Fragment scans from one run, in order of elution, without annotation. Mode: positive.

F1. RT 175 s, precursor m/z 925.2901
mz: [213.0845,298.1475,334.0501,340.1009,343.9799,352.0556,439.1421,457.1601,462.2570,469.1351,470.1457,518.6796,557.7188,586.2009,608.2411,789.9935,808.2285,922.0110,923.0146,923.7677,925.3018]
RelativeIntensity: [4,4,9,13,4,5,6,5,4,6,4,4,5,4,4,5,4,100,45,4,8]

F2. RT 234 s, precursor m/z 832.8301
mz: [136.0575,147.1109,159.9431,172.0605,191.2089,229.1543,230.1598,231.1586,285.1298,291.1901,309.2462,355.0664,365.2240,383.2190,394.0225,401.0215,433.6853,444.2218,459.0106,476.9370,481.2750,502.0737,513.6759,534.2368,541.1415,555.2244,563.1024,574.9756,584.2261,633.4155,696.2874,699.2258,734.6567,754.9508,755.3307,830.4215]
RelativeIntensity: [10,12,11,11,12,100,31,10,13,10,12,23,16,14,14,11,10,10,10,11,10,10,12,11,12,11,10,10,13,10,13,10,13,10,10,11]

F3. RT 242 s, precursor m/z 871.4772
mz: [178.0807,183.1726,185.0932,213.0873,231.1719,273.1642,298.1438,316.1462,316.1814,326.1770,340.1711,371.8830,380.7558,394.2354,401.2373,411.2228,411.2552,439.2503,441.4149,443.2479,444.2526,447.2643,500.9473,513.0227,528.2408,557.9724,581.0640,624.1243,641.3159,659.2377,673.4354,689.1666,754.3868,754.5301,869.4782,871.4767]
RelativeIntensity: [11,10,13,19,11,11,12,11,13,29,11,12,11,13,11,10,11,16,11,51,14,11,11,11,12,11,11,12,24,12,12,13,27,13,11,100]

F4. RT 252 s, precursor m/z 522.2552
mz: [67.0441,102.0504,120.0805,131.0836,133.0872,134.1074,159.0887,174.1316,187.1160,187.1459,190.0532,199.0695,206.1058,227.0997,235.0887,263.1419,270.1955,286.1023,287.1133,302.1505,303.1561,303.7646,307.6817,326.1661,328.1653,339.2877,377.1335,389.2075,391.2097,395.1828,395.6651,399.7243,411.1835,417.1948,419.6550,471.2556]
RelativeIntensity: [10,10,22,11,14,12,10,12,9,13,12,10,10,28,10,10,10,26,10,100,25,13,10,19,10,10,12,10,10,10,10,10,10,12,11,11]

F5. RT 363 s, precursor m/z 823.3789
mz: [124.0856,184.0709,229.1199,284.8914,286.2081,291.0237,331.1177,331.1574,337.1055,338.2671,362.1607,376.2252,387.1942,392.0596,398.8586,406.1807,409.1709,410.1847,410.2572,427.1075,435.1931,437.1920,437.2773,438.2013,438.2796,439.1968,448.2567,471.2236,475.9648,487.1578,565.5716,615.8485,616.3864,659.0638,697.8770,766.5845]
RelativeIntensity: [10,48,11,9,14,9,13,15,9,11,9,10,10,11,10,9,24,13,11,9,13,100,10,53,10,13,15,9,9,11,10,11,11,9,10,11]

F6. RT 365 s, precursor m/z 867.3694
mz: [104.1031,313.2756,319.1965,338.2783,339.2442,359.2012,412.3739,437.2010,438.2000,440.2088,451.2374,453.0760,453.1141,453.1686,454.1767,454.3548,455.1701,456.1765,456.7009,458.9040,466.9960,467.0819,474.1454,504.3120,505.2409,534.1815,553.3336,557.1464,570.1050,574.4847,603.5420,605.5670,638.9957,689.0363,710.2087,765.3031]
RelativeIntensity: [10,10,10,9,8,11,12,20,13,10,8,13,11,100,34,9,9,17,11,11,9,8,13,9,14,10,12,11,9,8,10,14,11,9,9,9]

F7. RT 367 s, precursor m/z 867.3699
mz: [140.0703,152.9814,164.0036,184.0778,185.0717,247.2447,251.0947,260.1232,265.2425,268.1512,304.1394,321.2100,331.1904,368.9909,370.1909,385.3234,404.9362,417.0456,420.8946,429.8607,437.1989,438.1949,448.7582,451.4639,453.1680,454.1721,455.1695,456.9476,509.1045,510.5722,533.1073,605.5923,607.5532,608.5456,669.1355,724.0118]
RelativeIntensity: [8,8,9,9,11,11,10,9,9,8,8,9,12,10,10,8,11,8,8,9,16,19,8,9,100,43,22,9,9,8,12,9,8,8,9,9]

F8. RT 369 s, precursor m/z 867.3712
mz: [437.1940,453.1682,454.1692,455.1682]
RelativeIntensity: [4,100,25,11]

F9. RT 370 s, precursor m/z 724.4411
mz: [57.0672,119.0796,125.0952,135.0769,147.0626,184.0777,235.1010,242.1202,246.1080,248.0703,274.0256,285.2505,291.1933,293.0688,307.1652,307.2240,309.1678,310.1765,311.2592,313.3600,320.1916,333.2008,343.0661,361.1061,361.2743,375.2177,415.2178,437.1967,437.2940,438.2004,439.1928,453.1750,462.1758,542.8210,555.1210,563.5408]
RelativeIntensity: [7,6,8,7,6,5,8,5,5,6,8,7,6,6,5,8,10,7,9,6,5,6,6,6,6,5,7,100,6,27,8,15,6,7,5,7]

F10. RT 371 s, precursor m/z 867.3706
mz: [437.1991,453.1680,454.1725,455.1670,456.1689]
RelativeIntensity: [5,100,24,11,4]

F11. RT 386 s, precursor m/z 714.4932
mz: [95.0790,97.0977,135.0807,136.0644,184.0722,199.2492,261.9600,269.1772,282.2785,283.2845,285.1732,285.2907,293.1742,298.1610,298.2126,299.1126,300.2905,301.1391,301.2941,303.1987,308.8545,312.7303,316.9948,344.1862,355.2149,387.2255,391.2689,413.2541,415.2082,420.1848,437.1909,438.1898,439.2415,457.2658,522.2665,531.1121]
RelativeIntensity: [11,11,10,11,19,11,11,10,100,53,10,11,10,9,9,11,16,9,10,13,9,10,10,10,11,15,9,10,11,11,53,22,10,10,12,11]

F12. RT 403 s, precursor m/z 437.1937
mz: [83.0472,98.0657,98.9872,130.0955,133.0666,138.1008,153.0697,155.0856,176.0807,184.0694,189.0843,189.1609,214.9891,231.0374,248.7625,258.0845,259.0914,261.9116,265.1384,266.2840,277.2100,282.1332,284.2909,284.3143,296.2965,303.1172,304.1181,313.1239,314.1096,323.1504,358.8166,367.3997,376.2615,390.2627,421.8445,437.1940]
RelativeIntensity: [13,12,13,10,21,13,13,11,9,8,8,11,8,9,9,13,8,8,9,26,8,13,14,9,8,22,14,10,7,9,9,9,9,9,9,100]

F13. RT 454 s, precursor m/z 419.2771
mz: [98.0304,98.9774,110.1034,112.0539,117.0041,120.0839,125.9794,142.0615,142.9465,145.0590,147.1190,158.0755,159.0793,170.1077,177.1137,184.0695,201.1589,223.0533,224.0630,224.1642,229.0022,231.1040,237.0159,252.9183,264.2686,279.1198,283.2095,292.3001,293.1262,297.1302,297.2884,318.2204,321.1383,336.2556,371.1509,419.2777]
RelativeIntensity: [10,10,10,12,8,10,9,9,10,8,19,10,18,9,14,9,11,19,9,8,11,7,8,12,9,9,9,9,11,9,11,9,12,8,8,100]

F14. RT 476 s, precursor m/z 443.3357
mz: [94.0448,97.0625,106.0900,109.1004,112.1129,118.0848,122.1008,135.0807,136.0737,140.0666,141.1308,142.9432,146.0255,148.1107,163.1441,167.0802,184.0777,197.0834,197.1128,208.2089,212.2004,223.1150,242.1777,246.1829,267.1461,288.2498,310.3026,319.1645,334.1559,362.2365,364.3014,379.1942,397.2724,400.2574,401.1408,443.3332]
RelativeIntensity: [11,9,13,8,9,11,10,9,9,16,8,9,10,7,9,10,10,10,9,8,8,13,17,8,8,10,9,10,7,12,7,10,8,9,8,100]

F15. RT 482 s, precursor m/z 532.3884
mz: [85.0996,86.0909,91.0538,116.0684,118.0816,123.0624,129.0569,130.0819,132.1065,139.1071,149.0605,184.0748,199.9989,217.0255,219.0949,222.1568,224.0987,226.1178,282.2869,291.2372,292.1913,300.1722,301.2201,319.2779,321.2460,349.1863,355.0874,359.2159,369.3425,422.4164,424.2487,431.2500,443.3753,475.9862,489.3009,532.3917]
RelativeIntensity: [10,9,12,8,10,9,11,8,12,9,8,10,8,8,9,9,9,10,13,9,10,12,8,10,9,8,11,9,10,10,8,8,8,9,10,100]

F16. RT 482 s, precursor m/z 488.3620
mz: [57.0071,91.0519,108.0873,110.0679,121.0595,148.0850,149.0872,163.0221,167.0775,169.0101,171.1099,184.0753,190.1080,195.1040,196.9772,205.0826,210.1118,228.9964,240.2339,241.8541,258.1644,285.2168,289.2121,319.2424,321.2487,349.2866,352.3433,367.6627,405.1836,405.9722,430.3877,447.2176,450.1313,476.5502,485.3823,488.3607]
RelativeIntensity: [8,10,12,10,9,10,10,10,8,10,10,9,10,12,10,10,9,9,11,12,9,11,14,10,9,10,9,10,12,9,10,12,9,10,9,100]

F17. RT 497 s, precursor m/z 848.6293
mz: [87.0397,97.1036,99.1040,111.1153,117.0879,126.0553,133.0831,135.0991,168.0682,175.0946,177.1094,179.1246,184.0717,184.0992,184.1180,204.0866,221.1368,239.1568,247.2412,265.1580,285.2773,332.0913,393.2372,403.2773,449.2841,457.3167,482.3672,486.8900,517.9280,522.6072,661.6095,666.6496,667.7778,684.6468,685.6477,832.6045]
RelativeIntensity: [6,8,6,6,7,6,9,7,10,7,16,6,100,11,7,9,8,6,6,6,9,7,7,6,7,6,6,7,7,6,9,7,6,6,7,6]

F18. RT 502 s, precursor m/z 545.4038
mz: [83.0455,105.0646,118.0860,119.0834,120.0621,122.0700,123.1177,124.0347,129.1383,133.0644,135.0792,149.0533,155.0090,159.1195,162.0390,184.0777,242.0924,245.2232,263.1258,265.2520,279.1863,291.2306,294.2235,335.1886,349.1903,373.3026,373.7367,397.1971,406.9383,428.2256,444.2173,478.3487,503.3213,517.3765,543.2917,545.4000]
RelativeIntensity: [10,11,11,25,10,9,9,8,9,10,10,10,8,11,8,9,12,8,9,10,8,8,8,10,10,9,9,10,9,12,9,10,9,11,21,100]

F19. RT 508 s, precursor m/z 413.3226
mz: [86.0946,107.0565,108.0522,109.1003,110.0680,119.0839,124.9307,131.0810,133.0873,137.0982,154.1637,166.0627,177.1428,179.1300,182.0819,184.0727,189.1610,193.1902,205.1624,214.1943,227.1203,228.0920,241.0943,248.9947,249.2112,261.2495,264.2750,271.2161,272.0974,277.2499,278.1973,318.1389,326.3351,327.1975,341.3047,413.3223]
RelativeIntensity: [12,14,10,11,11,12,12,9,11,9,12,12,12,11,15,15,13,9,11,12,9,9,10,11,13,11,17,11,13,9,10,10,9,12,9,100]

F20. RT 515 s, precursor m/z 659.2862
mz: [73.0116,118.0860,119.0848,132.1007,161.0081,165.1637,184.0729,209.1362,255.1392,264.2662,265.2705,278.2768,282.2885,285.2991,299.2535,317.2389,319.2589,321.2055,363.2523,365.3073,379.2559,388.1883,486.4954,494.5652,502.3939,502.5029,520.5101,521.5099,526.1776,527.1978,527.2982,583.2421,592.4897,600.4904,639.3096,659.2860]
RelativeIntensity: [13,14,13,11,11,13,21,13,12,23,13,12,14,13,12,12,14,16,19,11,13,11,12,11,22,18,21,33,12,11,12,36,17,18,16,100]

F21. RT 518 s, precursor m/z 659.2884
mz: [93.0680,119.0843,131.1179,132.1008,133.0598,147.1133,169.0465,181.0267,267.1250,278.2870,280.2568,291.1696,300.6824,329.3983,331.1365,352.2503,357.2673,366.1476,374.9944,379.2451,379.2794,387.1954,417.2320,433.1484,433.1864,434.3436,502.4995,503.5044,520.2562,520.5095,581.2393,582.2543,638.3137,639.3243,640.3185,659.2884]
RelativeIntensity: [8,8,8,13,9,15,8,8,8,8,16,8,8,9,11,9,8,7,9,7,11,11,7,19,10,7,25,10,10,25,9,12,13,21,14,100]

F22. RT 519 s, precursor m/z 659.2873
mz: [102.0925,119.0830,133.0652,164.0082,182.1004,184.0693,186.0677,214.0661,239.0397,245.0983,260.7578,263.1244,264.2640,265.2736,280.2584,287.3017,331.1311,387.1891,387.2563,388.2054,414.3130,433.1487,434.1590,502.5004,503.4996,520.5067,521.5120,540.1420,546.2155,582.2516,583.2471,638.3054,639.3129,640.3260,657.2658,659.2850]
RelativeIntensity: [5,16,9,5,5,12,5,5,5,5,6,5,11,7,7,5,10,8,8,5,5,13,6,11,8,16,13,5,5,10,11,7,13,5,5,100]

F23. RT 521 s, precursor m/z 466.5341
mz: [86.0927,98.9812,113.0683,121.0581,125.0862,148.0863,157.0100,157.1021,158.1129,171.1410,173.0890,177.1664,184.0720,188.1369,214.2435,235.1312,239.1412,242.2844,254.2792,265.1934,294.2742,296.3169,296.7106,298.2579,318.0003,339.1777,379.2594,383.0276,410.1118,420.2455,433.3492,450.4305,459.9045,464.2715,464.3143,466.5359]
RelativeIntensity: [5,6,5,3,5,4,4,4,4,3,5,4,8,4,5,6,4,7,4,4,5,4,5,4,4,3,3,5,4,4,4,4,4,5,4,100]

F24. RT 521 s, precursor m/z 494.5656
mz: [74.9315,83.0816,103.9974,104.1008,119.0903,133.0849,140.1382,144.9918,149.9086,151.1500,153.0057,175.1034,181.1548,184.0721,195.1428,207.1458,227.1860,256.0479,256.2674,264.2644,265.2752,266.2821,267.1457,270.3114,306.2223,309.0498,335.1663,341.2346,343.2424,352.2909,364.1756,403.2889,405.2914,452.2886,479.3659,494.5655]
RelativeIntensity: [4,5,4,5,9,9,4,5,5,4,5,4,4,22,4,4,4,4,4,13,8,4,4,7,4,4,4,4,4,4,4,5,4,4,4,100]

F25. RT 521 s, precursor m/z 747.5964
mz: [124.9991,184.0728,185.0746,279.2656,385.2716,603.5302,604.5360,605.5464,606.5538,747.5981]
RelativeIntensity: [5,100,9,5,5,9,8,23,10,7]

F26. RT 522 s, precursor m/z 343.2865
mz: [79.0530,81.0665,82.0647,83.0817,86.0936,95.0838,97.0977,100.8791,105.0383,119.0947,121.0661,123.0757,124.9969,152.1513,184.0725,186.0760,189.1719,192.1803,193.1681,199.1257,207.1688,209.0759,221.1869,225.2190,233.1877,240.2321,242.1758,245.1872,256.2597,264.2675,265.2682,277.2167,283.2630,287.3155,305.2876,307.2600]
RelativeIntensity: [14,11,10,14,12,13,12,11,12,11,11,13,17,12,100,10,10,12,11,12,12,12,11,11,11,32,12,11,34,52,15,10,22,10,11,10]

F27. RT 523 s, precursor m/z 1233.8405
mz: [184.0725,703.5748,704.5781,705.5804]
RelativeIntensity: [57,100,41,11]

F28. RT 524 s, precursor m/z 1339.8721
mz: [52.9426,180.8420,184.0719,366.1423,367.1426,611.5248,703.5728,703.6589,704.5795,705.5791,810.6086,811.6106]
RelativeIntensity: [5,4,42,6,5,4,100,5,63,17,4,7]

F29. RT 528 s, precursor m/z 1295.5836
mz: [366.1396,606.4329,625.5448,637.3078,638.3102,639.3149,650.8224,654.3337,654.4177,655.3350,655.4554,656.3330,658.8900,659.2854,659.4412,660.2173,660.2877,661.2667,661.5531,662.2875,663.4288,684.4827,690.2310,725.5857,741.5630,745.3895,765.8963,966.9500,974.9774,975.9645,978.0584,978.4654,1275.5938,1276.5914,1283.0088,1295.5808]
RelativeIntensity: [14,14,16,100,79,25,13,67,20,68,16,36,15,76,13,17,29,14,15,13,14,15,15,18,14,13,13,14,13,15,14,18,15,20,15,44]

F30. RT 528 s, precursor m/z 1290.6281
mz: [118.0816,288.1955,292.1099,332.1927,369.3417,492.7719,570.4177,581.2462,591.4642,605.5521,637.3041,638.2064,638.3064,638.5429,639.3082,653.3147,654.3265,655.3293,656.3223,657.3353,658.5329,659.2910,660.2872,662.2823,678.3442,702.8215,703.5660,725.5762,764.5711,789.7117,826.4441,886.5762,934.3152,977.9651,1016.4930,1273.6045]
RelativeIntensity: [4,4,5,7,4,5,8,9,6,5,100,7,51,6,17,5,27,14,5,6,5,44,7,5,7,5,10,7,5,5,5,5,5,5,5,7]

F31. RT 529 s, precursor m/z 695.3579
mz: [78.1032,85.0978,101.0689,147.1157,149.1382,173.0893,179.1806,184.0729,185.0734,186.0754,289.1042,313.2685,325.9439,329.2178,333.2371,339.2550,339.3063,349.2348,363.2852,364.3734,371.2315,372.7612,398.2634,455.1770,525.1746,551.5002,552.5089,554.5124,581.2412,582.2478,637.3016,638.3058,639.3192,659.2880,692.5073,692.5660]
RelativeIntensity: [12,9,10,10,9,9,10,100,18,12,9,12,9,9,8,10,8,11,9,10,9,8,9,10,20,11,15,9,64,24,43,33,9,21,9,9]

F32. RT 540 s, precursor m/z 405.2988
mz: [46.9312,86.0976,109.0671,113.0642,118.0860,120.0774,123.0868,131.0701,133.0996,163.0095,163.0400,164.0747,164.1027,166.0668,181.0587,182.0900,184.0715,194.1613,195.0597,206.1459,213.1048,217.2248,222.1924,264.2683,266.2810,278.2030,283.2564,284.3012,294.8512,316.2379,359.2897,361.2671,368.3913,385.3299,391.1942,405.2986]
RelativeIntensity: [30,33,25,24,34,24,26,22,35,33,26,24,24,32,22,22,86,29,26,22,26,30,24,100,30,29,26,23,22,23,25,25,26,23,23,62]

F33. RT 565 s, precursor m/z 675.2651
mz: [97.0977,133.0896,137.0516,144.0767,145.0470,151.1477,177.0925,184.0765,184.1181,187.1207,211.1996,228.2361,244.0230,247.2037,252.2644,310.3134,312.3016,321.1562,333.1594,337.2917,362.3158,364.2784,407.1416,408.1440,489.2396,494.5874,542.1740,542.4227,614.2808,647.6066,655.2845,656.2787,672.6293,673.3480,673.6381,675.2645]
RelativeIntensity: [14,13,13,12,14,14,14,19,14,15,13,16,17,12,13,12,21,15,13,15,12,13,65,24,13,14,14,12,12,13,16,12,14,12,14,100]

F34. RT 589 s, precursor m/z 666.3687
mz: [83.0835,135.0853,144.1769,193.0394,197.1379,204.1075,205.0400,215.1395,216.1462,223.0515,224.0583,227.0725,243.1783,264.2721,271.2016,279.1151,312.3033,335.1725,346.2398,347.8469,377.0925,433.1549,434.1861,453.1210,454.1219,454.1767,509.1856,510.1893,565.2488,566.2468,621.3098,622.3163,623.3129,624.3191,645.3172,663.4691]
RelativeIntensity: [6,5,5,5,5,5,6,12,5,11,5,5,6,9,14,14,5,17,7,5,11,8,5,11,6,6,49,19,28,9,100,37,24,6,7,6]

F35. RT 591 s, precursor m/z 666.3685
mz: [147.1134,193.0487,215.1427,223.0497,241.1986,264.2713,265.2761,271.2063,279.1146,297.1203,297.2815,311.2993,323.1803,335.1765,336.1756,353.1877,433.1548,434.1536,453.1266,509.1880,510.1906,565.2483,566.2482,567.2450,621.3130,621.4014,622.3148,623.3201,666.3685]
RelativeIntensity: [5,7,9,6,5,10,5,8,22,5,4,5,5,20,8,5,11,5,6,43,10,23,13,5,100,5,29,6,9]

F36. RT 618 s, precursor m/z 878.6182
mz: [119.0926,149.0896,168.0631,180.1237,182.0202,184.0701,186.0761,247.2412,254.2478,255.2250,264.2641,265.9873,267.9994,271.1801,272.2645,273.1937,305.9792,462.4022,482.5256,506.4935,507.5039,518.4938,518.5662,519.4976,521.5263,536.5054,536.5676,536.6143,537.5089,538.5103,557.5261,603.5456,627.5552,698.5590,823.4813,876.6919]
RelativeIntensity: [12,13,13,16,15,100,14,18,15,13,45,13,20,16,17,17,26,13,13,24,15,45,26,31,13,70,16,13,55,27,14,20,14,19,13,17]

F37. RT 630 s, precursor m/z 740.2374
mz: [101.0730,109.0975,113.1341,121.0948,123.1156,132.0964,146.9820,164.0073,184.0738,185.0742,185.1150,186.0814,187.1055,205.1770,253.0958,263.2354,313.2654,433.1252,467.3618,471.2805,480.2425,574.5234,601.5209,603.5377,604.5414,680.4984,683.5037,698.7817,699.2115,700.2150,701.2094,702.2137,703.7614,735.5844,736.5698,738.6564]
RelativeIntensity: [7,14,7,7,7,7,6,7,100,20,8,10,7,7,8,13,7,6,12,6,7,6,10,41,7,12,8,6,75,27,38,13,6,11,8,9]

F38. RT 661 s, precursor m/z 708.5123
mz: [86.1040,113.9347,115.0727,133.0967,184.0731,184.1777,185.0755,186.0763,205.1171,227.1998,231.0318,292.2903,294.1727,305.2082,323.2082,459.4496,495.2635,496.2731,510.5588,523.5036,537.4857,551.3279,552.3406,554.3585,556.4103,561.4623,563.5344,607.3898,608.3953,663.4484,664.4561,664.6132,689.6161,704.8058,705.5259,706.4747]
RelativeIntensity: [11,12,10,11,100,11,16,10,11,19,12,12,10,12,11,10,58,12,11,10,10,65,37,12,10,10,13,68,41,45,45,11,10,10,12,10]

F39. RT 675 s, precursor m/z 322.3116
mz: [93.0567,95.0443,95.0869,97.0529,101.0711,105.0668,111.0674,150.0990,151.0674,153.1218,165.1232,178.1102,183.0761,184.2075,187.1084,187.1437,193.1548,198.0841,199.0953,207.1707,211.0932,214.1221,236.1390,238.1133,240.1175,256.1505,265.0842,275.1956,278.1449,279.0972,284.1778,296.7527,319.1266,320.2670,320.3239,322.3093]
RelativeIntensity: [9,10,10,12,10,13,8,13,8,9,16,11,11,9,11,11,8,11,9,10,10,11,12,9,10,7,8,12,9,8,7,10,6,13,8,100]

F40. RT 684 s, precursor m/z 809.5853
mz: [98.9795,105.1075,107.0464,120.9657,141.0932,143.1003,146.9778,184.0731,185.0836,186.0764,208.0009,215.1412,228.1554,247.2417,361.2749,383.1921,421.2252,478.3233,521.3002,523.3491,551.4048,580.3317,603.5380,605.5511,606.5713,625.5239,626.5208,627.5254,661.6599,664.5748,689.6317,749.5051,749.7500,806.5933,807.5810,809.5829]
RelativeIntensity: [9,7,7,7,10,8,16,100,7,8,16,8,7,7,7,8,7,7,7,7,7,8,9,11,7,12,9,12,7,7,10,10,10,7,11,19]

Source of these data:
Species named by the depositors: Pseudomonas aeruginosa group
Acquired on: maXis
Study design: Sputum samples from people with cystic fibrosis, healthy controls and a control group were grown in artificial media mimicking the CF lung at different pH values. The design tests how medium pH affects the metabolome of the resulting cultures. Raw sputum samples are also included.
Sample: setting: pH 8.5; health: cystic fibrosis; material: sputum culture in artificial CF medium
Study: WinCF pH Experiments
